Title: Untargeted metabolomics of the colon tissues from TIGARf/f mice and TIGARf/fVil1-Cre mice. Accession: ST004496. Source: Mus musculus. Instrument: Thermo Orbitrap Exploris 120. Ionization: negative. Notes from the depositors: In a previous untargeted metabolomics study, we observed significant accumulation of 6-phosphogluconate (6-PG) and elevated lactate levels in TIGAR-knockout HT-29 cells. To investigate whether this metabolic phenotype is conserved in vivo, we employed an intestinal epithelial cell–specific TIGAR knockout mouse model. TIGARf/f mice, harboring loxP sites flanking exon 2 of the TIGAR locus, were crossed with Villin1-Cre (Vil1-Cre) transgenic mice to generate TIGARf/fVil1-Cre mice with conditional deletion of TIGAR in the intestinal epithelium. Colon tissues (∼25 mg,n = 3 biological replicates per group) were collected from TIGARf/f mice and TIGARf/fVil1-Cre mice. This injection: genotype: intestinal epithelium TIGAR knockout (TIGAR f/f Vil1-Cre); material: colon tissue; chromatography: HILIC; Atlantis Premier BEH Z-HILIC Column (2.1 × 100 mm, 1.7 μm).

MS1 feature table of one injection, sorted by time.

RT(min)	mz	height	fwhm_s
4.18	850.023	3.8e5	2
4.18	137.759	3.8e5	2
4.18	619.020	9.7e5	5
4.18	608.991	6.2e5	5
4.18	606.909	6.2e5	3
4.18	76.256	5.1e5	3
4.18	636.010	3.7e5	1
4.18	117.258	3.7e5	6
4.18	127.997	3.5e5	3
4.18	118.970	3.5e5	2
4.19	973.028	1.0e6	6
4.19	509.021	8.7e5	8
4.19	1014.029	8.0e5	6
4.19	932.027	7.4e5	6
4.19	821.003	2.2e6	10
4.19	985.008	2.1e6	9
4.19	1002.550	1.2e6	4
4.19	718.046	9.4e5	7
4.19	124.002	8.7e5	4
4.19	470.021	5.1e5	3
4.19	903.005	2.2e6	9
4.19	447.034	1.8e6	11
4.19	499.040	4.7e5	9
4.19	96.757	4.5e5	6
4.20	738.999	2.3e6	10
4.20	1044.053	1.4e6	6
4.20	99.006	5.3e5	4
4.20	783.026	5.3e5	5
4.20	137.759	3.5e5	5
4.20	427.018	5.6e5	11
4.21	656.996	2.0e6	11
4.21	973.530	5.6e5	5
4.21	120.032	3.6e5	7
4.21	253.030	3.5e5	2
4.21	1014.530	4.4e5	2
4.21	472.003	3.7e5	9
4.22	1010.045	1.3e6	4
4.22	365.031	1.2e6	13
4.22	192.011	7.8e5	4
4.22	701.022	7.7e5	7
4.22	765.040	2.0e6	4
4.22	698.008	6.3e5	4
4.23	731.032	1.4e6	3
4.23	616.005	7.2e5	3
4.23	740.003	6.6e5	5
4.23	606.904	4.5e5	6
4.23	534.002	4.4e5	4
4.23	651.009	4.2e5	6
4.23	203.074	4.0e5	3
4.23	239.014	2.7e6	2
4.23	249.053	6.6e5	4
4.23	321.017	4.3e5	2
4.24	145.966	1.9e6	3
4.24	649.029	1.5e6	2
4.24	567.026	1.3e6	2
4.24	822.006	5.3e5	10
4.24	75.782	4.6e5	3
4.24	1011.048	3.6e5	2
4.24	70.338	3.3e6	2
4.24	485.023	1.6e6	3
4.24	403.020	1.3e6	2
4.24	437.028	1.3e6	4
4.24	813.036	1.0e6	2
4.24	904.009	6.3e5	9
4.24	438.020	6.1e5	3
4.24	305.032	5.2e5	4
4.24	780.010	4.5e5	4
4.24	84.894	3.9e5	4
4.24	928.043	2.2e6	4
4.24	591.025	5.0e5	6
4.24	705.995	4.9e5	3
4.24	684.040	4.1e5	4
4.24	862.008	4.1e5	5
4.24	192.990	3.8e5	2
4.25	944.009	4.2e5	4
4.25	690.994	3.6e5	4
4.25	223.013	5.1e5	3
4.25	448.036	3.5e5	7
4.26	574.993	1.4e6	9
4.26	305.012	8.9e5	4
4.26	88.561	7.7e5	2
4.26	370.016	4.5e5	2
4.26	263.012	3.9e5	5
4.26	492.990	7.6e5	5
4.26	529.038	6.4e5	5
4.26	378.104	4.3e5	3
4.26	814.019	4.3e5	4
4.27	345.015	9.0e5	7
4.27	141.023	4.2e5	5
4.27	1026.011	3.8e5	3
4.27	486.006	3.6e5	5
4.27	305.038	3.6e5	3
4.28	658.000	3.8e5	7
4.28	143.991	1.5e6	5
4.28	225.995	5.7e5	6
4.28	554.007	4.3e5	5
4.28	469.120	3.8e5	4
4.29	99.006	3.6e5	8
4.29	124.007	1.8e6	4
4.29	141.021	8.7e5	7
